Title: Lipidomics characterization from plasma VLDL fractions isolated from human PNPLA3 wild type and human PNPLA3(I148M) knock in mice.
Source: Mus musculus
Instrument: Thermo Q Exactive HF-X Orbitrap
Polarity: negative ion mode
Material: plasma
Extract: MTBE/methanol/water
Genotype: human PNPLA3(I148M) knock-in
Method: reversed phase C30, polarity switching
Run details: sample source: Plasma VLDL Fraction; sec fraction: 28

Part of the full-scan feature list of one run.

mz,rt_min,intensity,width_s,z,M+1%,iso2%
540.859,15.80,2.1e5,17,-,-,-
536.865,15.80,1.9e5,16,-,-,-
414.125,15.80,1.7e5,27,-,-,-
484.955,15.80,1.6e5,19,-,-,-
871.622,15.80,1.2e5,15,-,-,-
250.161,15.80,1.0e5,82,-,-,-
208.152,15.80,9.5e4,13,-,-,-
915.623,15.80,9.4e4,11,-,-,-
962.566,15.80,9.1e4,5,-,-,-
247.794,15.80,9.0e4,139,-,-,-
588.836,15.80,8.9e4,18,-,-,-
352.854,15.82,3.0e5,4,-,-,-
299.919,15.82,2.7e5,5,-,-,-
225.897,15.82,1.4e5,8,-,-,-
480.961,15.82,9.7e4,20,-,-,-
492.856,15.82,8.0e4,26,-,-,-
923.650,15.83,3.3e5,11,1,54,-
550.881,15.83,1.6e5,19,-,-,-
795.638,15.83,1.2e5,13,1,54,-
582.910,15.83,1.1e5,32,-,-,-
514.922,15.83,9.8e4,47,-,-,-
522.910,15.83,8.4e4,17,-,-,-
231.110,15.83,8.0e4,25,-,-,-
1036.570,15.83,7.9e4,7,-,-,-
618.868,15.85,2.3e5,135,-,-,-
770.962,15.85,1.6e5,21,-,-,-
870.625,15.85,1.1e5,12,-,-,-
248.827,15.85,9.4e4,33,-,-,-
528.470,15.85,9.0e4,17,-,-,-
486.953,15.85,8.8e4,22,-,-,-
731.624,15.85,8.4e4,32,-,-,-
844.949,15.85,7.9e4,24,-,-,-
396.892,15.87,1.8e5,37,-,-,-
991.637,15.87,1.2e5,9,-,-,-
458.895,15.87,1.0e5,21,-,-,-
968.584,15.88,1.4e5,13,1,56,-
554.874,15.90,2.0e5,22,-,-,-
690.956,15.90,1.1e5,31,-,-,-
313.047,15.90,8.3e4,13,-,-,-
288.937,15.91,8.4e4,19,-,-,-
248.940,15.93,3.3e5,51,-,-,-
249.002,15.93,3.1e5,15,-,-,-
249.964,15.93,2.1e5,9,-,-,-
826.643,15.93,2.0e5,7,1,50,-
357.153,15.93,1.1e5,81,-,-,-
341.108,15.93,8.0e4,13,-,-,-
796.550,15.95,9.3e4,7,-,-,-
509.494,15.95,9.2e4,41,-,-,-
314.109,15.95,8.1e4,34,-,-,-
231.049,15.95,7.8e4,12,-,-,-
562.875,15.97,2.3e5,8,-,-,-
428.102,15.97,8.8e4,21,-,-,-
560.877,15.98,3.8e5,9,-,-,-
233.931,15.98,2.4e5,57,-,-,-
358.899,15.98,2.1e5,8,-,-,-
860.631,15.98,1.2e5,11,-,-,-
258.916,16.00,1.1e5,7,-,-,-
314.909,16.00,8.6e4,9,-,-,-
249.964,16.01,1.5e5,7,-,-,-
498.785,16.03,3.4e5,5,-,-,-
350.868,16.03,1.8e5,9,-,-,-
352.854,16.03,1.3e5,8,-,-,-
744.557,16.04,2.4e5,7,1,40,-
776.562,16.04,1.3e5,12,-,-,-
800.628,16.06,2.9e5,6,1,45,-
339.905,16.06,9.3e4,51,-,-,-
358.086,16.06,9.2e4,15,-,-,-
897.634,16.09,1.3e5,10,1,54,-
636.878,16.09,1.0e5,5,-,-,-
353.955,16.09,8.8e4,18,-,-,-
249.214,16.10,1.0e5,13,-,-,-
602.854,16.10,8.1e4,13,-,-,-
640.810,16.10,7.8e4,24,-,-,-
852.658,16.12,2.1e5,6,1,66,-
262.990,16.13,8.3e4,9,-,-,-
709.648,16.15,8.4e4,17,-,-,-
498.785,16.16,2.5e5,6,-,-,-
258.916,16.16,1.0e5,5,-,-,-
609.559,16.16,1.0e5,7,-,-,-
317.966,16.16,7.8e4,20,-,-,-
677.547,16.18,1.1e5,8,-,-,-
231.110,16.18,7.8e4,19,-,-,-
314.909,16.19,9.5e4,5,-,-,-
243.060,16.21,1.3e5,27,-,-,-
344.091,16.21,8.5e4,5,-,-,-
249.121,16.22,9.0e4,4,-,-,-
690.956,16.22,8.4e4,20,-,-,-
346.997,16.22,8.1e4,6,-,-,-
762.603,16.24,8.1e4,53,-,-,-
427.157,16.27,8.3e4,26,-,-,-
754.577,16.30,1.3e5,8,1,70,-
840.947,16.30,1.0e5,24,-,-,-
248.830,16.31,1.1e5,36,-,-,-
926.613,16.31,8.5e4,8,-,-,-
337.906,16.33,2.1e5,127,-,-,-
888.679,16.33,1.6e5,6,1,56,-
325.185,16.33,9.5e4,70,-,-,-
756.946,16.34,9.8e4,55,-,-,-
560.876,16.36,2.8e5,5,-,-,-
350.868,16.36,1.7e5,16,-,-,-
911.649,16.36,1.4e5,12,-,-,-
826.643,16.36,1.1e5,5,-,-,-
247.983,16.36,8.5e4,27,-,-,-
301.115,16.37,9.5e4,76,-,-,-
358.086,16.37,8.3e4,23,-,-,-
731.624,16.37,8.1e4,19,-,-,-
890.630,16.39,1.6e5,9,-,-,-
304.915,16.40,1.2e5,78,-,-,-
828.594,16.42,3.3e5,8,1,67,-
452.923,16.42,1.5e5,21,-,-,-
446.907,16.42,1.3e5,13,-,-,-
514.894,16.42,1.0e5,46,-,-,-
362.942,16.42,9.2e4,32,-,-,-
371.902,16.42,8.9e4,39,-,-,-
802.562,16.42,8.4e4,8,-,-,-
467.949,16.42,8.1e4,6,-,-,-
778.577,16.43,2.9e5,11,1,46,-
701.586,16.45,1.1e5,51,-,-,-
362.876,16.46,1.5e5,46,-,-,-
230.098,16.46,8.2e4,14,-,-,-
346.998,16.46,7.8e4,10,-,-,-
239.903,16.48,9.4e4,60,-,-,-
249.964,16.49,2.0e5,27,-,-,-
259.936,16.49,9.5e4,34,-,-,-
288.937,16.49,8.6e4,31,-,-,-
766.577,16.51,1.1e5,7,-,-,-
329.159,16.51,8.3e4,55,-,-,-
560.877,16.54,3.4e5,8,-,-,-
358.899,16.54,2.4e5,17,-,-,-
846.625,16.54,2.4e5,11,1,45,-
642.808,16.54,9.5e4,124,-,-,-
312.911,16.55,2.8e5,8,-,-,-
562.875,16.55,1.6e5,22,-,-,-
248.730,16.55,1.3e5,39,-,-,-
278.111,16.55,1.0e5,43,-,-,-
249.214,16.55,9.7e4,10,-,-,-
582.882,16.55,7.8e4,27,-,-,-
840.658,16.57,8.1e4,4,1,77,-
872.685,16.58,1.4e5,5,-,-,-
870.565,16.58,1.1e5,4,-,-,-
885.639,16.58,1.0e5,10,-,-,-
247.983,16.61,1.0e5,11,-,-,-
884.640,16.61,1.0e5,15,-,-,-
500.439,16.61,7.9e4,12,-,-,-
892.645,16.63,2.1e5,13,-,-,-
540.924,16.63,8.6e4,12,-,-,-
225.897,16.64,9.4e4,15,-,-,-
315.082,16.64,8.7e4,56,-,-,-
830.604,16.66,1.8e5,8,1,39,-
231.049,16.67,8.0e4,37,-,-,-
754.577,16.69,1.1e5,8,-,-,-
866.629,16.70,1.3e5,6,-,-,-
353.955,16.70,7.9e4,41,-,-,-
893.649,16.72,1.4e5,11,-,-,-
249.002,16.75,3.2e5,5,-,-,-
248.941,16.75,2.9e5,6,-,-,-
728.562,16.75,2.0e5,9,1,46,-
249.006,16.76,3.3e5,51,-,-,-
248.945,16.76,2.8e5,13,-,-,-
846.669,16.76,1.4e5,6,-,-,-
894.659,16.76,9.0e4,20,-,-,-
640.811,16.76,8.0e4,19,-,-,-
249.964,16.78,1.7e5,23,-,-,-
792.614,16.78,9.4e4,13,-,-,-
248.949,16.79,2.6e5,37,-,-,-
818.630,16.81,1.7e5,11,1,57,-
872.581,16.82,1.7e5,5,-,-,-
560.877,16.85,3.3e5,5,-,-,-
562.875,16.85,1.4e5,11,-,-,-
497.459,16.87,9.3e4,15,-,-,-
840.947,16.87,8.4e4,29,-,-,-
317.966,16.87,8.0e4,15,-,-,-
505.904,16.90,8.0e4,7,-,-,-
467.448,16.91,2.4e5,70,-,-,-
329.158,16.91,9.8e4,27,-,-,-
664.590,16.93,1.4e5,3,-,-,-
704.562,16.93,1.2e5,6,-,-,-
472.936,16.93,1.0e5,34,-,-,-
425.401,16.93,1.0e5,28,-,-,-
540.924,16.93,9.4e4,25,-,-,-
485.421,16.93,8.5e4,23,-,-,-
527.467,16.94,3.5e5,21,-,-,-
249.007,16.94,3.1e5,4,-,-,-
506.897,16.94,2.1e5,23,-,-,-
1061.640,16.94,1.6e5,10,-,-,-
248.730,16.94,1.4e5,61,-,-,-
224.969,16.94,1.4e5,28,-,-,-
652.829,16.94,1.4e5,26,-,-,-
807.609,16.94,1.3e5,14,-,-,-
386.130,16.94,1.2e5,36,-,-,-
248.830,16.94,1.1e5,24,-,-,-
586.838,16.94,9.8e4,26,-,-,-
460.892,16.94,9.3e4,20,-,-,-
634.881,16.94,9.3e4,10,-,-,-
456.898,16.94,9.1e4,26,-,-,-
616.871,16.94,9.0e4,13,-,-,-
777.636,16.94,8.7e4,5,-,-,-
485.162,16.94,8.2e4,31,-,-,-
844.950,16.94,8.1e4,32,-,-,-
658.820,16.94,7.8e4,14,-,-,-
504.901,16.96,3.0e5,13,-,-,-
518.916,16.96,2.8e5,11,-,-,-
502.903,16.96,2.7e5,12,-,-,-
516.919,16.96,2.4e5,18,-,-,-
555.499,16.96,2.4e5,11,1,47,-
847.648,16.96,2.1e5,9,1,62,47
536.930,16.96,1.9e5,26,-,-,-
552.877,16.96,1.9e5,21,-,-,-
798.608,16.96,1.9e5,11,1,28,-
214.419,16.96,1.9e5,9,-,-,-
554.874,16.96,1.9e5,11,-,-,-
688.959,16.96,1.8e5,12,-,-,-
536.864,16.96,1.7e5,12,-,-,-
253.145,16.96,1.7e5,13,-,-,-
507.208,16.96,1.7e5,45,-,-,-
770.962,16.96,1.5e5,11,-,-,-
482.958,16.96,1.5e5,9,-,-,-
500.907,16.96,1.4e5,14,-,-,-
214.425,16.96,1.3e5,9,-,-,-
690.956,16.96,1.1e5,18,-,-,-
214.670,16.96,1.1e5,10,-,-,-
772.959,16.96,1.1e5,19,-,-,-
543.028,16.96,1.0e5,25,-,-,-
1171.297,16.96,9.9e4,4,-,-,-
294.179,16.96,8.7e4,15,-,-,-
492.857,16.96,8.7e4,15,-,-,-
214.676,16.96,8.5e4,8,-,-,-
236.106,16.96,8.3e4,23,-,-,-
852.965,16.96,8.3e4,11,-,-,-
312.911,16.96,8.3e4,8,-,-,-
508.894,16.96,8.2e4,11,-,-,-
249.120,16.96,8.2e4,10,-,-,-
797.656,16.97,3.8e5,10,1,58,20
499.436,16.97,2.9e5,12,1,35,-
793.630,16.97,2.6e5,8,1,54,-
538.861,16.97,2.0e5,12,-,-,-
511.474,16.97,1.9e5,32,-,-,-
940.689,16.97,1.7e5,8,1,50,-
540.858,16.97,1.5e5,17,-,-,-
427.972,16.97,1.4e5,27,-,-,-
514.922,16.97,1.3e5,12,-,-,-
427.156,16.97,1.2e5,8,-,-,-
534.932,16.97,1.1e5,25,-,-,-
602.854,16.97,1.1e5,40,-,-,-
458.895,16.97,1.1e5,9,-,-,-
542.855,16.97,1.0e5,20,-,-,-
513.452,16.97,1.0e5,13,-,-,-
522.911,16.97,1.0e5,18,-,-,-
556.872,16.97,8.4e4,22,-,-,-
590.898,16.97,8.3e4,32,-,-,-
472.911,16.97,8.3e4,12,-,-,-
470.913,16.97,8.3e4,11,-,-,-
993.653,16.99,3.3e5,11,1,56,-
868.646,16.99,2.7e5,10,1,46,-
622.862,16.99,2.3e5,30,-,-,-
987.635,16.99,1.3e5,8,-,-,-
486.953,16.99,1.0e5,6,-,-,-
385.135,16.99,9.5e4,36,-,-,-
399.150,16.99,9.3e4,34,-,-,-
231.110,16.99,9.1e4,59,-,-,-
1062.643,16.99,8.2e4,11,-,-,-
248.940,17.00,3.1e5,9,-,-,-
248.949,17.00,2.2e5,8,-,-,-
550.881,17.00,1.9e5,18,-,-,-
443.152,17.00,1.7e5,31,-,-,-
249.010,17.00,1.6e5,6,-,-,-
208.073,17.00,1.3e5,5,-,-,-
550.946,17.00,1.0e5,47,-,-,-
541.484,17.00,9.6e4,8,-,-,-
1029.874,17.00,8.9e4,11,-,-,-
249.964,17.02,9.0e4,7,-,-,-
610.843,17.02,8.3e4,78,-,-,-
638.574,17.03,1.3e5,5,-,-,-
331.113,17.03,8.3e4,19,-,-,-
471.405,17.03,8.1e4,13,-,-,-
860.640,17.05,2.6e5,18,1,56,-
249.002,17.06,2.7e5,7,-,-,-
640.811,17.06,1.2e5,16,-,-,-
400.109,17.06,8.2e4,41,-,-,-
756.946,17.08,9.2e4,9,-,-,-
754.577,17.09,2.4e5,7,1,63,-
690.606,17.09,1.8e5,7,1,63,-
761.640,17.09,1.1e5,5,-,-,-
769.624,17.09,1.0e5,6,1,58,-
758.593,17.09,9.7e4,6,-,-,-
693.653,17.11,1.1e5,8,-,-,-
731.622,17.11,9.3e4,40,-,-,-
249.006,17.12,3.1e5,9,-,-,-
848.580,17.12,1.5e5,7,1,53,-
358.086,17.12,8.0e4,11,-,-,-
834.625,17.15,2.5e5,10,1,77,-
560.877,17.15,2.4e5,11,-,-,-
922.662,17.15,1.7e5,6,1,85,-
701.586,17.15,1.0e5,18,-,-,-
771.638,17.16,2.4e5,10,1,52,-
453.432,17.16,2.0e5,24,-,-,-
806.608,17.16,1.9e5,7,1,51,-
312.911,17.16,1.5e5,6,-,-,-
344.091,17.16,1.0e5,26,-,-,-
844.646,17.18,2.2e5,11,1,68,-
457.167,17.18,1.1e5,31,-,-,-
616.870,17.18,1.0e5,11,-,-,-
343.174,17.18,9.2e4,16,-,-,-
490.859,17.18,8.3e4,11,-,-,-
313.047,17.18,8.1e4,17,-,-,-
967.636,17.19,1.7e5,9,1,80,-
821.633,17.19,1.3e5,5,-,-,-
207.915,17.19,9.5e4,11,-,-,-
1036.629,17.19,9.4e4,5,-,-,-
466.945,17.19,9.2e4,20,-,-,-
468.451,17.19,9.2e4,68,-,-,-
914.674,17.19,8.1e4,9,-,-,-
341.109,17.19,8.0e4,9,-,-,-
218.078,17.21,1.1e5,91,-,-,-
301.115,17.21,1.1e5,88,-,-,-
537.526,17.21,9.9e4,19,-,-,-
249.117,17.21,9.8e4,17,-,-,-
249.214,17.21,8.8e4,17,-,-,-
225.897,17.21,8.7e4,14,-,-,-
339.905,17.22,8.6e4,18,-,-,-
1035.625,17.24,1.2e5,11,-,-,-
455.411,17.25,8.9e4,58,-,-,-
294.179,17.25,7.9e4,5,-,-,-
248.827,17.27,1.0e5,20,-,-,-
428.102,17.31,8.1e4,51,-,-,-
896.646,17.34,1.8e5,5,-,-,-
249.964,17.37,2.3e5,46,-,-,-
860.690,17.37,1.5e5,8,-,-,-
249.120,17.38,9.2e4,22,-,-,-
208.073,17.40,1.1e5,19,-,-,-
358.900,17.40,9.1e4,8,-,-,-
497.459,17.40,8.5e4,26,-,-,-
859.687,17.41,3.2e5,12,-,-,-
248.945,17.41,2.9e5,45,-,-,-
710.633,17.41,1.3e5,4,-,-,-
259.936,17.41,8.9e4,16,-,-,-
248.937,17.44,1.2e5,8,-,-,-
925.664,17.47,1.2e5,14,-,-,-
736.586,17.47,9.6e4,7,-,-,-
249.214,17.47,9.5e4,17,-,-,-
249.117,17.47,8.2e4,20,-,-,-
678.605,17.50,9.4e4,5,-,-,-
212.911,17.52,2.2e5,5,-,-,-
782.609,17.53,2.0e5,7,1,60,-
260.916,17.55,9.9e4,83,-,-,-
719.587,17.56,9.6e4,25,-,-,-
262.124,17.56,7.8e4,6,-,-,-
840.947,17.58,9.7e4,28,-,-,-
684.616,17.59,1.2e5,5,-,-,-
249.006,17.61,2.8e5,36,-,-,-
481.464,17.61,2.4e5,116,-,-,-
752.604,17.61,8.0e4,6,-,-,-
983.842,17.64,1.7e5,4,-,-,-
756.946,17.64,1.0e5,56,-,-,-
806.609,17.64,8.9e4,6,-,-,-
458.895,17.64,8.5e4,21,-,-,-
482.467,17.65,8.8e4,26,-,-,-
304.915,17.67,9.6e4,11,-,-,-
772.960,17.71,1.1e5,12,-,-,-
315.082,17.71,8.0e4,7,-,-,-
248.941,17.73,3.8e5,31,-,-,-
560.877,17.73,3.5e5,6,-,-,-
249.002,17.73,3.4e5,12,-,-,-
356.901,17.73,3.1e5,4,-,-,-
257.940,17.73,2.6e5,26,-,-,-
248.949,17.73,2.3e5,36,-,-,-
259.936,17.73,1.1e5,8,-,-,-
358.899,17.73,9.7e4,6,-,-,-
701.585,17.73,9.4e4,28,-,-,-
224.974,17.74,1.2e5,9,-,-,-
203.021,17.76,1.1e5,22,-,-,-
247.795,17.76,9.2e4,57,-,-,-
249.119,17.76,9.0e4,43,-,-,-
793.630,17.76,8.6e4,27,-,-,-
236.930,17.77,1.4e5,34,-,-,-
838.949,17.77,1.4e5,45,-,-,-
358.086,17.77,1.1e5,60,-,-,-
427.157,17.77,8.8e4,14,-,-,-
344.091,17.77,8.1e4,41,-,-,-
378.919,17.79,2.0e5,32,-,-,-
913.665,17.79,1.8e5,13,1,64,-
808.624,17.80,2.3e5,8,1,79,-
551.542,17.80,8.2e4,29,-,-,-
285.909,17.82,1.0e5,24,-,-,-
832.623,17.82,9.1e4,5,-,-,-
372.127,17.83,1.1e5,48,-,-,-
842.675,17.88,3.7e5,5,1,48,-
735.583,17.89,1.3e5,24,-,-,-
1011.874,17.94,3.7e5,8,1,85,29
556.501,17.94,1.1e5,16,-,-,-
525.490,17.94,9.0e4,9,-,-,-
306.920,17.95,9.2e4,23,-,-,-
682.592,17.96,1.5e5,5,1,40,-
1079.860,17.96,1.1e5,4,1,70,-
834.639,17.98,1.0e5,8,1,57,-
315.082,17.98,8.4e4,53,-,-,-
560.876,17.99,1.8e5,7,-,-,-
806.608,17.99,1.4e5,5,-,-,-
317.966,17.99,8.9e4,15,-,-,-
259.936,17.99,8.9e4,8,-,-,-
